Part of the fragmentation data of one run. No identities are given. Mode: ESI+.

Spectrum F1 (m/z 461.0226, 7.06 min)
86.060 | 5; 200.129 | 6; 218.033 | 6; 266.042 | 4; 284.001 | 5; 288.998 | 4; 299.023 | 100; 300.028 | 14; 301.019 | 14; 313.001 | 6; 321.024 | 5; 333.024 | 12; 364.999 | 14; 366.003 | 9; 383.009 | 50; 384.009 | 9; 395.008 | 11; 413.017 | 32; 414.022 | 6; 415.017 | 6; 461.024 | 22

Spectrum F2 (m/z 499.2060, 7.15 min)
72.081 | 4; 86.060 | 6; 89.107 | 4; 113.071 | 3; 114.055 | 2; 131.082 | 5; 199.025 | 20; 211.996 | 9; 213.003 | 4; 214.009 | 3; 227.020 | 19; 245.984 | 7; 247.177 | 4; 261.008 | 100; 262.010 | 12; 263.004 | 12; 334.209 | 3; 465.230 | 2; 499.206 | 4

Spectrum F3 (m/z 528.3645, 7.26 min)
109.101 | 6; 125.096 | 3; 154.123 | 100; 155.126 | 10; 171.149 | 84; 172.152 | 5; 305.224 | 3; 323.235 | 7; 341.243 | 100; 342.247 | 18

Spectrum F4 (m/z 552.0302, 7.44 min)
184.001 | 4; 211.996 | 16; 212.996 | 3; 213.999 | 11; 228.016 | 8; 229.023 | 22; 230.026 | 2; 245.079 | 7; 246.026 | 100; 247.028 | 10; 248.023 | 6; 250.142 | 3

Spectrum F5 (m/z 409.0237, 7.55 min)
97.076 | 4; 260.032 | 17; 261.037 | 3; 263.019 | 6; 269.028 | 3; 273.004 | 3; 287.020 | 4; 298.983 | 3; 300.999 | 10; 315.014 | 3; 316.022 | 5; 320.001 | 5; 332.970 | 19; 333.973 | 4; 347.996 | 31; 348.998 | 7; 363.018 | 100; 364.020 | 20; 365.016 | 7; 409.024 | 10

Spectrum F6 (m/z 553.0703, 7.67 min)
86.060 | 5; 94.040 | 5; 122.035 | 100; 139.061 | 30; 140.046 | 24; 170.038 | 58; 261.007 | 8; 278.041 | 7; 291.193 | 5; 553.067 | 7

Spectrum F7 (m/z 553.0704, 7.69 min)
86.061 | 3; 94.040 | 7; 122.035 | 100; 123.038 | 6; 139.062 | 26; 140.045 | 19; 170.038 | 61; 171.041 | 4; 278.041 | 6; 364.209 | 4; 492.052 | 7; 551.326 | 5; 553.071 | 8

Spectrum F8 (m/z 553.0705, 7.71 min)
86.060 | 3; 94.040 | 5; 122.035 | 100; 123.038 | 4; 139.062 | 23; 140.046 | 17; 170.038 | 43; 171.041 | 3; 278.043 | 5; 364.209 | 4; 367.011 | 3; 492.055 | 3; 551.331 | 6; 553.070 | 4

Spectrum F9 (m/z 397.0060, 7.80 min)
144.044 | 5; 321.007 | 11; 347.994 | 13; 349.004 | 43; 350.005 | 10; 381.983 | 27; 397.006 | 100

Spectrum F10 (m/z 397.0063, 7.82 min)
320.001 | 13; 321.006 | 10; 347.996 | 11; 349.003 | 43; 350.003 | 9; 366.960 | 5; 381.983 | 26; 382.985 | 5; 383.977 | 5; 397.006 | 100

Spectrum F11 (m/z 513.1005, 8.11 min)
85.076 | 48; 97.076 | 4; 139.021 | 7; 167.017 | 17; 168.023 | 6; 171.047 | 8; 181.032 | 18; 215.020 | 85; 216.023 | 10; 299.088 | 100; 300.091 | 14; 301.085 | 5

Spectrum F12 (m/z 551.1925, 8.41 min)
70.065 | 3; 86.060 | 4; 114.054 | 5; 116.071 | 10; 131.081 | 16; 149.092 | 6; 171.030 | 3; 199.025 | 37; 200.026 | 4; 211.997 | 15; 213.003 | 7; 214.010 | 4; 227.020 | 34; 228.022 | 3; 245.984 | 14; 261.007 | 100; 262.011 | 12; 263.005 | 9; 291.191 | 65; 292.196 | 8; 551.192 | 5

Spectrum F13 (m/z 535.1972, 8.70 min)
86.060 | 4; 116.070 | 6; 131.082 | 11; 149.093 | 4; 199.024 | 43; 211.996 | 17; 213.002 | 6; 214.012 | 5; 227.020 | 35; 228.022 | 5; 245.985 | 14; 261.007 | 100; 262.010 | 11; 263.002 | 10; 275.197 | 53; 276.202 | 5; 535.196 | 10

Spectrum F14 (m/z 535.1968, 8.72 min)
114.054 | 5; 131.081 | 11; 149.092 | 7; 199.025 | 40; 211.996 | 23; 213.002 | 9; 227.020 | 37; 245.983 | 15; 261.007 | 100; 262.010 | 13; 263.004 | 10; 275.197 | 51; 276.198 | 7; 535.197 | 13

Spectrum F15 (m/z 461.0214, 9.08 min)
231.015 | 9; 274.011 | 12; 330.002 | 9; 331.008 | 14; 332.989 | 9; 333.025 | 100; 334.030 | 18; 349.974 | 11; 361.974 | 34; 362.980 | 12; 364.961 | 32; 364.996 | 30; 366.004 | 19; 367.011 | 18; 379.984 | 26; 383.007 | 98; 384.011 | 23; 385.007 | 11; 395.007 | 58; 396.012 | 12; 413.019 | 9; 461.021 | 41

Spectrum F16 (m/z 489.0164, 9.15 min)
274.012 | 12; 330.002 | 35; 331.006 | 9; 332.989 | 14; 333.981 | 12; 348.012 | 14; 361.973 | 85; 362.979 | 24; 363.972 | 10; 364.961 | 46; 379.984 | 100; 380.987 | 20; 381.980 | 10; 395.007 | 64; 396.010 | 13; 423.002 | 67; 424.006 | 14; 425.000 | 9; 471.006 | 93; 472.009 | 20; 473.002 | 14; 489.016 | 9

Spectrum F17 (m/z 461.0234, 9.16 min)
139.021 | 10; 167.017 | 11; 168.024 | 7; 169.032 | 5; 181.032 | 32; 182.038 | 7; 215.020 | 100; 216.022 | 12; 217.017 | 9; 246.024 | 3; 333.024 | 6; 383.007 | 8; 395.007 | 5

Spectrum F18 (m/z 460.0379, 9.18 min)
123.043 | 3; 139.022 | 13; 167.016 | 10; 168.024 | 6; 169.031 | 5; 181.031 | 35; 182.038 | 6; 215.019 | 100; 216.023 | 10; 217.015 | 7; 246.026 | 5; 383.008 | 6

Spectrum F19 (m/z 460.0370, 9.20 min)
123.045 | 3; 139.022 | 8; 167.016 | 9; 168.024 | 5; 169.033 | 6; 181.032 | 32; 182.039 | 5; 215.020 | 100; 216.023 | 12; 217.015 | 6; 246.025 | 5

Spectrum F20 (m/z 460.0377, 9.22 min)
123.044 | 3; 139.021 | 10; 153.036 | 3; 167.017 | 9; 168.023 | 7; 169.032 | 4; 181.032 | 32; 182.037 | 7; 215.019 | 100; 216.022 | 11; 217.016 | 5; 246.025 | 4

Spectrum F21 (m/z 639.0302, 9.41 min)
215.020 | 6; 303.032 | 6; 319.009 | 4; 331.010 | 19; 332.017 | 9; 333.027 | 17; 334.033 | 16; 350.026 | 3; 359.005 | 9; 360.013 | 7; 366.006 | 4; 377.017 | 4; 379.014 | 15; 398.241 | 3; 407.008 | 7; 425.018 | 100; 426.022 | 18; 427.016 | 11

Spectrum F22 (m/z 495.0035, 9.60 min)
215.019 | 4; 237.002 | 7; 280.992 | 100; 281.996 | 11; 282.989 | 4; 495.003 | 82

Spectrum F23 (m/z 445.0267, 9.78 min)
215.019 | 9; 239.020 | 7; 252.028 | 3; 276.031 | 4; 287.038 | 7; 291.015 | 3; 293.031 | 19; 307.010 | 4; 311.023 | 7; 319.009 | 30; 320.016 | 13; 321.022 | 6; 331.009 | 4; 339.018 | 47; 340.021 | 7; 341.015 | 4; 351.989 | 16; 367.012 | 100; 368.016 | 20; 369.012 | 12; 379.013 | 11; 397.023 | 7

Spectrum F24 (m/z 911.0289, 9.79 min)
215.019 | 3; 237.002 | 23; 252.997 | 100; 254.000 | 9; 254.993 | 7; 467.008 | 88; 468.011 | 18; 469.006 | 12

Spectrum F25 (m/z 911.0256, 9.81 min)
215.020 | 3; 237.002 | 23; 238.006 | 2; 252.996 | 100; 253.999 | 9; 254.992 | 6; 467.008 | 96; 468.011 | 18; 469.005 | 14

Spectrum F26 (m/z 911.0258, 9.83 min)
237.001 | 22; 238.004 | 2; 252.996 | 100; 253.999 | 10; 254.993 | 7; 467.008 | 87; 468.011 | 18; 469.005 | 13; 485.018 | 2; 687.009 | 2

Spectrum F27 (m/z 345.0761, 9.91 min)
124.034 | 4; 151.020 | 4; 171.030 | 6; 184.002 | 5; 199.025 | 41; 200.028 | 5; 211.996 | 32; 213.003 | 10; 227.019 | 23; 230.960 | 6; 245.984 | 22; 261.007 | 100; 262.010 | 10; 263.003 | 9

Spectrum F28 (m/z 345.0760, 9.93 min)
85.076 | 3; 97.076 | 4; 123.026 | 4; 124.033 | 3; 138.050 | 3; 171.029 | 7; 184.001 | 4; 199.025 | 46; 200.028 | 4; 201.021 | 2; 211.996 | 32; 213.002 | 10; 214.011 | 6; 217.989 | 3; 227.020 | 27; 228.023 | 3; 230.960 | 5; 245.984 | 22; 261.007 | 100; 262.010 | 12; 263.003 | 8

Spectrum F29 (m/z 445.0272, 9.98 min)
181.030 | 4; 183.011 | 3; 215.019 | 13; 239.020 | 10; 252.028 | 5; 263.020 | 4; 287.038 | 8; 293.030 | 26; 307.009 | 6; 311.024 | 8; 319.010 | 27; 320.016 | 12; 331.012 | 6; 339.018 | 43; 340.020 | 9; 341.016 | 5; 351.991 | 15; 367.012 | 100; 368.016 | 19; 369.012 | 11; 379.014 | 11; 397.027 | 7

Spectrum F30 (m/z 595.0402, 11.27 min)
193.032 | 6; 215.020 | 6; 286.030 | 7; 305.031 | 11; 306.036 | 5; 333.025 | 50; 334.030 | 12; 381.029 | 100; 382.030 | 20; 383.027 | 13; 595.042 | 7

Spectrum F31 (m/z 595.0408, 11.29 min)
193.033 | 4; 215.020 | 5; 257.026 | 4; 286.028 | 7; 305.031 | 9; 306.039 | 6; 333.026 | 56; 334.029 | 12; 381.028 | 100; 382.031 | 18; 383.024 | 12

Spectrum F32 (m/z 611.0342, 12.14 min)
215.020 | 12; 469.996 | 5; 471.003 | 12; 485.018 | 8; 486.024 | 8; 502.974 | 8; 517.998 | 14; 533.022 | 100; 534.024 | 20; 535.022 | 13; 545.021 | 8

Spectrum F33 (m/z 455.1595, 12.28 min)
119.086 | 5; 135.081 | 4; 455.160 | 100

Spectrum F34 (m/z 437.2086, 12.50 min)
149.023 | 9; 167.997 | 9; 177.001 | 10; 186.007 | 13; 195.014 | 31; 204.018 | 12; 204.981 | 22; 217.054 | 18; 222.992 | 17; 235.065 | 15; 241.001 | 9; 251.076 | 10; 253.076 | 10; 261.043 | 36; 270.101 | 9; 279.055 | 25; 279.107 | 20; 297.065 | 27; 298.133 | 29; 307.138 | 60; 353.127 | 8; 437.208 | 100

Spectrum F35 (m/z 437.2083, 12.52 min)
149.024 | 14; 167.998 | 11; 177.003 | 15; 186.008 | 12; 195.013 | 31; 204.018 | 14; 204.982 | 25; 217.054 | 12; 222.992 | 22; 235.065 | 18; 241.004 | 8; 251.075 | 9; 253.076 | 11; 261.044 | 37; 279.055 | 36; 279.107 | 16; 297.066 | 38; 298.134 | 26; 307.139 | 50; 315.078 | 8; 335.118 | 8; 437.209 | 100

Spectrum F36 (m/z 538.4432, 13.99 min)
83.085 | 6; 351.323 | 42; 352.327 | 10; 377.339 | 62; 378.341 | 14; 417.369 | 46; 418.372 | 12; 473.433 | 5; 491.443 | 19; 538.442 | 100

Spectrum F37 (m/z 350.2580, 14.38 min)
112.028 | 78; 131.002 | 51; 231.144 | 46; 295.192 | 21; 350.256 | 100

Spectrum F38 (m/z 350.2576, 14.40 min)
112.028 | 79; 131.001 | 40; 223.049 | 20; 231.142 | 63; 350.257 | 100

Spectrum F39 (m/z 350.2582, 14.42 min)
112.028 | 80; 131.002 | 41; 231.142 | 28; 295.195 | 21; 350.257 | 100

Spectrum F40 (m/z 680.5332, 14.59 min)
231.143 | 3; 350.258 | 13; 350.760 | 5; 353.266 | 100; 354.270 | 21; 515.395 | 8; 515.898 | 5

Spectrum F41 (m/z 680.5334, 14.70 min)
115.087 | 4; 231.143 | 4; 350.258 | 13; 350.759 | 6; 353.266 | 100; 354.269 | 23; 515.395 | 11; 515.897 | 7; 516.398 | 2

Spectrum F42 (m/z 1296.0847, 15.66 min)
659.286 | 100; 659.788 | 3; 660.289 | 33; 661.292 | 6; 977.432 | 13; 977.935 | 15; 978.436 | 9; 978.937 | 3; 1296.083 | 27

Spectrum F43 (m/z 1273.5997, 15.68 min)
581.241 | 14; 582.246 | 4; 637.304 | 100; 638.307 | 33; 639.310 | 6; 1273.599 | 48

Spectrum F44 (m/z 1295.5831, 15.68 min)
659.286 | 100; 659.789 | 2; 660.289 | 32; 661.293 | 6; 977.431 | 14; 977.934 | 14; 978.434 | 8; 978.937 | 3; 1293.077 | 2; 1293.576 | 2; 1295.581 | 54

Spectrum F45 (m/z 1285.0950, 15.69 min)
581.244 | 9; 637.304 | 100; 638.307 | 40; 639.312 | 6; 659.285 | 85; 660.288 | 33; 661.294 | 7; 966.444 | 13; 966.944 | 14; 967.448 | 9; 967.946 | 3; 1273.597 | 52; 1274.603 | 38; 1275.607 | 14; 1285.093 | 27

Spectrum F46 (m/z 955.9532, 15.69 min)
581.242 | 28; 582.245 | 9; 637.303 | 100; 638.308 | 36; 639.312 | 8

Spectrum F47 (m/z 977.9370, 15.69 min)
659.286 | 100; 660.289 | 36; 661.292 | 8; 974.426 | 3; 974.926 | 4; 975.429 | 3; 977.934 | 81

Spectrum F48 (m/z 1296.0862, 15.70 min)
659.287 | 100; 659.788 | 3; 660.291 | 36; 661.294 | 6; 977.434 | 13; 977.937 | 14; 978.439 | 7; 978.942 | 3; 1296.086 | 25

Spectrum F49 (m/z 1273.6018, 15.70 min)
581.244 | 13; 582.246 | 4; 637.306 | 100; 638.309 | 34; 639.312 | 6; 1273.602 | 59

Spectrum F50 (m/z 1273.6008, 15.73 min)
581.243 | 37; 582.247 | 10; 637.305 | 100; 638.309 | 30; 639.310 | 6; 1273.601 | 67

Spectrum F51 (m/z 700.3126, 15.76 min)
95.086 | 3; 563.502 | 13; 659.287 | 100; 660.289 | 32; 661.293 | 6

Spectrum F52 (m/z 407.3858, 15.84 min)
250.179 | 5; 295.262 | 16; 351.324 | 36; 352.327 | 5; 407.386 | 100

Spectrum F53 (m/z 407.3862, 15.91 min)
197.175 | 4; 295.260 | 14; 351.323 | 28; 352.325 | 6; 407.386 | 100

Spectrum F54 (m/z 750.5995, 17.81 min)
189.016 | 3; 301.141 | 14; 302.146 | 2; 360.323 | 2; 413.266 | 100; 414.269 | 25; 415.273 | 3

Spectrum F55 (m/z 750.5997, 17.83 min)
189.015 | 2; 301.141 | 13; 302.146 | 2; 413.266 | 100; 414.270 | 22; 415.273 | 3

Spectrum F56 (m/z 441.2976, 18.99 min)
91.054 | 100; 92.057 | 3; 196.144 | 3; 350.292 | 10; 441.297 | 35

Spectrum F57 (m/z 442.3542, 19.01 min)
91.054 | 100; 92.058 | 7; 196.145 | 2; 198.161 | 2; 350.292 | 10; 442.354 | 47

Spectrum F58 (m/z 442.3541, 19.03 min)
91.054 | 100; 92.057 | 9; 196.147 | 3; 350.291 | 9; 442.354 | 50

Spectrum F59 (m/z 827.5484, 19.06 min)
295.226 | 3; 315.106 | 26; 316.109 | 3; 333.117 | 4; 827.548 | 100

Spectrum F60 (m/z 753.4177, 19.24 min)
120.966 | 1; 226.953 | 2; 753.418 | 100

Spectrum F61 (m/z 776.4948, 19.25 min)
91.055 | 3; 95.050 | 4; 111.044 | 8; 119.085 | 100; 120.089 | 8; 129.054 | 8; 133.066 | 5; 198.973 | 3; 731.437 | 9; 732.441 | 4; 776.495 | 36

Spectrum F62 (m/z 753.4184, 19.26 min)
195.001 | 2; 226.951 | 2; 753.417 | 100

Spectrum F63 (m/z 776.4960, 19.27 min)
111.043 | 8; 119.086 | 100; 120.089 | 8; 129.054 | 7; 133.065 | 5; 731.438 | 8; 776.492 | 27

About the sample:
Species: Burkholderia cenocepacia
Acquired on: impact II
This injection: strain: K56-2; method: positive mode, impact II; medium: M9 minimal medium; genotype: hmgA mutant (pyomelanin-producing)
Dataset: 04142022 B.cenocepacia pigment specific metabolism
